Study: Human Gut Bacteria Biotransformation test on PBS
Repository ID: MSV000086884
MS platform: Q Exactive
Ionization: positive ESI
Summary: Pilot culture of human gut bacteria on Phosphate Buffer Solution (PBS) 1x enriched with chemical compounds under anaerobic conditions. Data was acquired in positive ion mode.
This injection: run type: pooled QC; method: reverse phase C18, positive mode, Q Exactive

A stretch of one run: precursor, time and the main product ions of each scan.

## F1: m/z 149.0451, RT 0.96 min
mz               rel. int. (%)
149.0450         100.0
85.0398          82.5
88.0196          14.1
113.0690         14.0
121.0292         13.9

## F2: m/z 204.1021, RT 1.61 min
mz               rel. int. (%)
204.1021         100.0
176.1070         22.3
163.0182         20.5
181.0287         7.3
186.0342         2.4
121.0075         0.8
116.9860         0.6
180.9956         0.6
51.0245          0.6

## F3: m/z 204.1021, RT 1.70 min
mz               rel. int. (%)
204.1021         100.0
176.1072         23.3
163.0183         10.6
181.0289         4.4
186.0348         1.0

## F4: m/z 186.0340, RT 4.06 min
mz               rel. int. (%)
163.0183         100.0
181.0289         49.0
121.0078         10.2
139.0181         6.0
186.0346         3.6
145.0069         3.0
115.1231         2.6
72.0811          2.5
70.0655          2.3
98.0968          2.1

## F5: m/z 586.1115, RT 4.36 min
mz               rel. int. (%)
271.0322         100.0
156.0116         80.4
108.0445         10.0
92.0497          4.2
116.0279         3.2

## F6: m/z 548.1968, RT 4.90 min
mz               rel. int. (%)
270.1127         100.0
238.0864         88.7
548.1949         15.0
238.1107         5.8
269.1750         3.4

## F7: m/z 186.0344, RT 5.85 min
mz               rel. int. (%)
163.0183         100.0
181.0290         49.0
121.0078         11.1
139.0182         6.9
72.0811          4.0
115.1230         3.9
186.0341         3.6
98.0964          3.1
145.0076         2.7

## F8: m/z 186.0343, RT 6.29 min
mz               rel. int. (%)
163.0182         100.0
181.0289         47.3
121.0075         10.2
139.0183         4.8
186.0350         3.9
98.0965          3.2
115.1229         3.0
84.9597          2.6
70.0654          2.5
72.0811          2.3

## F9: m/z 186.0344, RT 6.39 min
mz               rel. int. (%)
163.0183         100.0
181.0288         43.7
121.0076         10.0
139.0182         6.7
186.0345         4.5
98.0967          4.0
145.0081         3.7
115.1231         3.6
72.0812          2.3
145.0270         2.0

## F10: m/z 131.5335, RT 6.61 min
mz               rel. int. (%)
88.0044          100.0
97.0096          39.8
115.9642         30.7
111.0202         4.8
87.0042          3.9
116.9720         3.7
113.9637         3.6
78.9989          3.5

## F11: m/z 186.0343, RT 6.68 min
mz               rel. int. (%)
163.0183         100.0
181.0289         53.9
121.0077         11.8
139.0185         7.7
186.0347         5.7
72.0812          3.7
141.1391         2.8
115.1229         2.8
100.1123         2.4
98.0966          2.2

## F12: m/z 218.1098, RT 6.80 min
mz               rel. int. (%)
218.1093         100.0
203.0856         21.4
153.9374         0.7
135.9267         0.7
202.0780         0.5

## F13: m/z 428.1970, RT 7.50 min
mz               rel. int. (%)
305.0706         100.0
259.1195         85.2
323.0814         41.3
74.0967          38.2
244.0958         10.5
257.1028         9.7
243.0879         9.5
355.1077         9.2
156.0112         4.4
200.0827         3.0
253.8478         2.6
186.0663         2.5
73.0854          2.4
91.8871          2.3
329.6992         2.2
68.8958          2.0

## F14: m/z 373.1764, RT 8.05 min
mz               rel. int. (%)
300.0870         100.0
282.0761         19.3
328.1180         19.2

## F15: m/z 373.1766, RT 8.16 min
mz               rel. int. (%)
300.0869         100.0
282.0762         19.1
328.1180         17.8

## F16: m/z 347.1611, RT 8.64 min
mz               rel. int. (%)
274.0713         100.0
256.0606         46.9
302.1026         11.6

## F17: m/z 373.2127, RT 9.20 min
mz               rel. int. (%)
74.0967          100.0
268.0970         56.4
286.1075         20.0
300.1233         10.5

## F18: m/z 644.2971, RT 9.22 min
mz               rel. int. (%)
268.0972         100.0
300.1234         49.9
286.1077         33.0

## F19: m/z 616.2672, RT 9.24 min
mz               rel. int. (%)
268.0972         100.0
300.1233         37.5
286.1081         33.6
300.1552         3.3
268.1274         3.1
268.0676         2.5
611.1712         2.3
240.1918         2.0

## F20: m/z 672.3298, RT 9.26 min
mz               rel. int. (%)
74.0968          100.0
268.0972         68.3
300.1238         39.7
286.1069         29.6
313.3399         5.6
375.8768         5.4
441.1813         5.2
537.3516         5.1
156.1665         4.9
71.9459          4.6
76.0599          4.1

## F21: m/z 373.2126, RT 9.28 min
mz               rel. int. (%)
74.0968          100.0
268.0972         54.3
286.1077         22.3
300.1234         11.8

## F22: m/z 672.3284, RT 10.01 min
mz               rel. int. (%)
268.0970         100.0
314.1389         44.4
286.1075         35.2

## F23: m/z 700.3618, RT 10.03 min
mz               rel. int. (%)
268.0973         100.0
74.0968          83.9
314.1394         54.2
286.1072         31.9
219.7696         4.7
670.1032         4.4
234.1187         4.3
593.9579         4.2
118.0241         3.6
51.9368          3.1

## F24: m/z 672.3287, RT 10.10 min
mz               rel. int. (%)
268.0971         100.0
314.1390         37.2
286.1077         21.2

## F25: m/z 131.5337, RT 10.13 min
mz               rel. int. (%)
88.0044          100.0
97.0097          38.5
115.9642         32.3
111.0204         5.7
78.9992          4.9
116.9720         4.0
87.0042          2.9
113.9638         2.4

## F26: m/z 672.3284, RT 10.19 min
mz               rel. int. (%)
268.0971         100.0
314.1388         39.0
286.1075         29.4

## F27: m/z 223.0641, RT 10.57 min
mz               rel. int. (%)
223.0636         100.0
98.9754          42.0
116.9859         30.3
149.0244         21.3
209.0126         16.6
199.9975         11.9
99.9788          11.5
140.9616         11.3
140.0025         11.1
158.0123         8.7
158.9722         8.0
112.9670         7.8
134.9970         7.3
164.8320         7.2
154.8073         5.7

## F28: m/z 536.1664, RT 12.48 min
mz               rel. int. (%)
299.0620         100.0
167.0557         34.4
149.0450         32.4
281.0510         24.7
91.0575          16.8
73.0472          15.6
415.0381         9.8
344.9779         8.8
221.0845         8.4
223.0647         7.0
283.0314         6.7
239.0949         6.3
359.0282         6.1
225.0434         4.5
91.8905          3.3
91.8858          3.0
74.0966          2.9
150.1582         2.2
381.2191         2.1

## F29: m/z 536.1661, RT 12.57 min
mz               rel. int. (%)
299.0621         100.0
167.0557         29.5
149.0452         25.3
281.0515         22.2
91.0575          14.9
73.0472          13.2
344.9770         9.6
239.0954         9.1
415.0374         8.6
359.0286         6.9
221.0849         5.8
223.0640         5.5
283.0317         4.5
225.0427         3.9

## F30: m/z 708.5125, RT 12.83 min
mz               rel. int. (%)
495.2659         100.0
439.2037         82.9
551.3282         47.7
383.1416         43.5
607.3940         27.4
57.0705          24.5
327.0770         18.6
663.4578         16.8
55.0296          4.3
350.0731         3.8
99.0570          3.8
55.9308          3.6
233.0529         3.3
203.9951         3.2
109.8669         3.2
86.0063          3.2
